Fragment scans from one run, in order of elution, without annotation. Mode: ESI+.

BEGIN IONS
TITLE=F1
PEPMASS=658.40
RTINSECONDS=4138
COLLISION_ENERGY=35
329.3094 999
423.9677 797
443.5155 340
446.3525 511
461.0686 881
461.7025 281
473.3557 177
480.3842 84
491.0986 293
514.0804 153
540.4697 325
568.0347 488
575.5324 258
578.5250 472
641.0349 247
END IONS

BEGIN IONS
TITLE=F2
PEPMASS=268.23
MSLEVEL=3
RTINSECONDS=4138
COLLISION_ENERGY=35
212.1370 999
252.1775 61
END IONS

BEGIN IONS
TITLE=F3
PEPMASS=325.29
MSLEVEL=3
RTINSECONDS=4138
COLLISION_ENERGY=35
108.9991 165
116.7595 42
144.9306 211
151.0054 93
197.3441 45
199.1069 148
215.1197 101
225.0308 57
247.3284 88
249.3660 57
279.5652 67
297.3610 156
307.3599 999
END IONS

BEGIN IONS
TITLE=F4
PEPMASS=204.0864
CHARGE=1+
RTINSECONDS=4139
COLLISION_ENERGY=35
95.9282 122
109.9523 24
113.9536 729
126.0490 166
126.8649 27
137.9607 337
143.9802 127
149.9532 57
156.0203 235
162.0265 41
167.9999 999
186.0356 448
END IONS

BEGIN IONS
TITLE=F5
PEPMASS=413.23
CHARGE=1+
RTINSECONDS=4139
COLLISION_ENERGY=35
181.8643 34
185.7800 37
197.1155 29
199.1523 35
200.8467 66
205.2568 51
213.0539 95
221.1283 52
225.9202 39
227.1116 67
240.0901 64
241.2605 55
242.2871 25
251.2313 65
253.0549 87
255.2639 59
261.2098 34
269.1026 138
276.0444 25
295.2227 32
297.1072 194
299.1436 31
301.1388 76
311.2705 146
313.2230 51
325.3167 169
327.1851 66
339.8921 28
353.3515 203
354.9313 51
356.2586 41
377.4058 239
393.3244 61
395.3352 999
END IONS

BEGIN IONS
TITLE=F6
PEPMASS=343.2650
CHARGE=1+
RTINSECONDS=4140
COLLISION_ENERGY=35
247.2758 23
307.3174 49
325.2496 999
326.1599 40
END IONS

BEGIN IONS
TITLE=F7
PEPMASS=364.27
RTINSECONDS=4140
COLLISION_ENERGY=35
103.9162 223
111.0426 467
123.0700 168
133.0877 135
140.8759 162
153.1158 257
202.9213 683
211.1683 105
215.0495 60
244.2142 242
247.9970 53
269.0934 125
273.0442 340
274.2769 278
275.1044 895
297.1993 146
305.2457 117
318.7738 329
328.0246 463
332.2355 209
333.3486 103
346.3720 999
347.3516 529
END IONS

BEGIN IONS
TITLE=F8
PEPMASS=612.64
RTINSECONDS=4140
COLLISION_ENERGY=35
189.1022 51
247.0362 57
270.0904 57
450.2618 64
521.6398 254
527.0389 408
559.5435 999
574.1984 57
595.1666 100
END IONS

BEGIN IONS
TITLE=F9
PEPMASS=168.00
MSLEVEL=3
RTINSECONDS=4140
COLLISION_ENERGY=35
108.0408 41
109.9639 999
124.0292 92
125.9135 734
126.9551 123
137.7346 26
149.9837 707
END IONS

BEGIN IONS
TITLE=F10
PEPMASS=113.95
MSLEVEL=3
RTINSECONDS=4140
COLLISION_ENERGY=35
95.9819 999
END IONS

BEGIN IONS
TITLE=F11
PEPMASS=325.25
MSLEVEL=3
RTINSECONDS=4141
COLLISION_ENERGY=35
105.0141 34
108.7624 178
110.9630 84
115.1038 66
120.8609 61
123.0019 70
131.2095 66
134.8255 132
143.2728 250
149.3045 103
156.9963 273
163.1632 270
166.9157 38
169.0268 509
171.2573 114
211.0557 47
213.0693 112
219.1297 252
222.9233 184
237.1623 103
242.9985 114
247.1432 119
269.3219 171
283.3570 360
307.2122 999
END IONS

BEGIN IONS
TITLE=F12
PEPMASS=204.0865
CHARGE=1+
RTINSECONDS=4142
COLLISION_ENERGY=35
95.9601 148
113.9655 670
125.9989 198
126.9719 30
138.0155 344
144.0775 141
144.9074 30
150.0542 77
156.0597 168
162.1164 23
168.0235 999
186.0394 279
END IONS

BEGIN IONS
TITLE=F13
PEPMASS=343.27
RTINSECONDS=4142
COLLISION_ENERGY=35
180.8553 29
259.0411 34
269.1648 22
307.2353 54
325.2339 999
END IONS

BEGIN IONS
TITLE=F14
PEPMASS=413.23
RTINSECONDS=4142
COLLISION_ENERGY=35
185.1703 49
198.0568 21
221.0300 34
226.1729 55
233.1867 26
237.0391 40
241.1415 35
255.2074 52
257.1829 79
268.1472 39
269.3117 26
271.1948 20
281.3083 44
282.1477 81
283.2422 34
285.1922 23
293.2726 22
297.1699 141
297.8296 20
311.2078 148
313.1020 68
317.3823 44
323.1642 37
325.2839 292
327.3820 147
339.1055 137
341.2976 83
353.2797 28
367.3074 99
377.3885 183
383.1149 20
385.4141 45
395.3759 999
END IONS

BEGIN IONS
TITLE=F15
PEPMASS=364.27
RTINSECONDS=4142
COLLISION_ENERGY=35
123.0943 238
125.0674 48
141.1134 25
147.0190 38
153.0676 63
174.1532 45
185.2065 65
192.9781 60
198.0480 52
201.9571 58
203.0975 461
205.2296 63
216.2086 55
237.1317 250
250.2514 28
256.1425 85
259.1183 92
272.1113 25
274.1281 469
275.0312 191
282.7148 190
287.1941 186
293.0859 297
295.0234 50
303.3602 107
305.2364 149
307.2665 92
315.0283 193
318.2028 107
319.0328 38
323.1354 72
326.2817 102
331.7867 77
333.8732 40
346.1704 999
347.1795 392
END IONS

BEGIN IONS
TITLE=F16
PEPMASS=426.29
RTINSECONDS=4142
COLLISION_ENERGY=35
170.1187 110
181.1655 110
185.1225 210
256.0927 599
335.7888 188
336.3900 90
345.1436 647
349.2690 110
356.3248 123
369.3484 246
384.4212 80
390.9110 220
408.3982 999
END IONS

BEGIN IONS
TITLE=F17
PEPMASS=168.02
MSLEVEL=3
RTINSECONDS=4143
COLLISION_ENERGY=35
83.1732 22
96.0982 24
97.8078 83
108.9460 24
109.9045 771
121.9722 94
125.0410 196
126.0335 999
126.8631 273
137.9783 454
149.9941 989
END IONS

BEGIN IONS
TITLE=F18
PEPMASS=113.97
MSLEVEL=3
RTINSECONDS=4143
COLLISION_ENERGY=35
95.8349 999
END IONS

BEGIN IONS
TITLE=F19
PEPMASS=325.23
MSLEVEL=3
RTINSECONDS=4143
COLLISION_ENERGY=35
96.8808 34
108.9375 180
121.1383 41
122.9274 57
126.7565 56
129.0560 65
136.8631 34
141.1002 55
143.1812 27
164.7783 22
166.9049 76
169.0608 63
171.0822 95
184.1428 51
185.1451 51
191.3575 105
193.2983 22
195.3594 43
197.4200 42
209.1209 39
211.3049 59
219.3717 39
225.2213 157
247.2307 176
261.4275 32
269.3035 23
279.0057 26
289.2332 73
307.2407 999
END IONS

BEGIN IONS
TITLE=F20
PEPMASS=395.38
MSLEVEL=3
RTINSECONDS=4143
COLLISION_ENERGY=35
359.3236 440
377.2845 999
END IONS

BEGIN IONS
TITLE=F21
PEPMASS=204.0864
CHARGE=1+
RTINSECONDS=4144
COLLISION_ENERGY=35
95.8905 145
96.8835 20
113.9030 661
126.0296 186
126.9692 34
137.9616 296
143.9999 92
145.1296 45
150.0630 87
156.0304 159
162.1167 24
167.9815 999
186.0546 316
END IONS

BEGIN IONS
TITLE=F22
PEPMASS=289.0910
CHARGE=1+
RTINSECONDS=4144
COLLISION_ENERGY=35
99.0409 67
126.9810 622
151.1785 39
164.8414 138
169.0027 66
170.1807 45
181.2052 32
186.8874 112
193.1153 83
216.8954 32
220.9693 47
223.1194 113
225.0771 146
235.0503 47
247.0627 55
253.1133 262
254.1538 30
261.1559 91
271.1210 999
280.1331 355
END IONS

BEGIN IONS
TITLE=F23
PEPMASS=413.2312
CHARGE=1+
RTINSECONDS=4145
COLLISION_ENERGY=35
184.0512 130
194.9521 103
199.1392 60
221.0382 173
225.1186 136
227.2119 252
229.2459 101
240.2116 60
241.0598 164
255.1605 228
257.2197 67
268.1601 201
269.1281 133
279.0753 144
281.8399 184
283.1747 280
285.1602 315
297.2622 102
298.0968 170
301.0908 101
313.2678 256
319.1573 201
323.1582 86
325.0207 460
327.2941 263
338.1991 301
339.9518 241
341.3013 376
353.3492 117
367.2050 222
377.1525 94
381.9617 71
393.1389 96
394.6939 275
395.3029 999
403.4749 151
END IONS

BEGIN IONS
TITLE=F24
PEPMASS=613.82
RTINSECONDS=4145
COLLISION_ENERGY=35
313.1559 398
401.8569 675
443.3063 863
459.4936 128
467.0899 301
476.4872 339
508.9336 206
553.1595 640
567.3825 936
568.5890 141
569.2611 292
575.2471 999
594.7078 886
595.3502 351
604.3625 800
END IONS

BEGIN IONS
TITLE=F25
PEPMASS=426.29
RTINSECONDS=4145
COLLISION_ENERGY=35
199.1278 418
257.2443 219
294.3295 648
328.7927 313
336.2233 354
337.3542 230
338.0490 229
348.7029 276
362.9159 742
371.2183 181
377.3893 135
380.2984 294
390.4199 229
408.0091 191
408.8584 999
417.2856 371
END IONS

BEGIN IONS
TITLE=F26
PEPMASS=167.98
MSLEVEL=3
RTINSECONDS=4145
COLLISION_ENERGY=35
97.9623 138
109.9772 730
121.9609 114
124.0540 87
125.9578 999
126.9331 322
138.1264 85
139.9935 26
149.8945 582
END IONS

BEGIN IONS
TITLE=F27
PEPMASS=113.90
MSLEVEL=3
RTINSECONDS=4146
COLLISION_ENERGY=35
95.8850 999
END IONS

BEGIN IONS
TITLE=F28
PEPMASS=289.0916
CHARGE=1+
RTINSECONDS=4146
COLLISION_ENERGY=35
107.1272 91
109.0001 21
126.9331 999
144.8887 127
165.0464 23
189.1214 26
195.1840 44
200.0753 86
207.0518 33
208.0379 70
211.2111 96
219.0520 20
225.1519 20
229.0260 37
235.0224 163
237.1350 33
253.1443 371
255.0919 22
261.2170 62
271.1702 932
272.2121 25
280.2703 397
END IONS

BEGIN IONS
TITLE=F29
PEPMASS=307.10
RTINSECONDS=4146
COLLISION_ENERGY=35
116.9838 70
126.8807 67
144.8981 640
146.8199 21
162.9137 274
167.1796 64
180.8940 55
184.1833 49
188.9960 35
195.2320 54
201.0651 73
205.1251 39
206.9341 37
210.9893 38
216.9400 94
219.1734 99
221.0014 49
223.0224 190
229.1274 145
230.9820 28
236.2899 99
241.1667 133
242.9971 96
245.1146 87
247.1506 136
252.9497 177
261.0165 202
263.1544 68
265.2221 108
270.9629 382
272.1375 33
277.2876 32
279.0798 50
289.1898 999
290.0303 81
292.1978 41
END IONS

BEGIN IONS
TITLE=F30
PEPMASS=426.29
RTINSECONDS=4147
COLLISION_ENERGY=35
130.8557 106
323.8048 354
335.8434 688
395.2596 569
408.3214 999
END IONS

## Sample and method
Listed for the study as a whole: food metagenome, blank sample
MS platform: LTQ-FT (Thermo Fisher Scientific)
Sample: organism: food metagenome; food: Honey
Study: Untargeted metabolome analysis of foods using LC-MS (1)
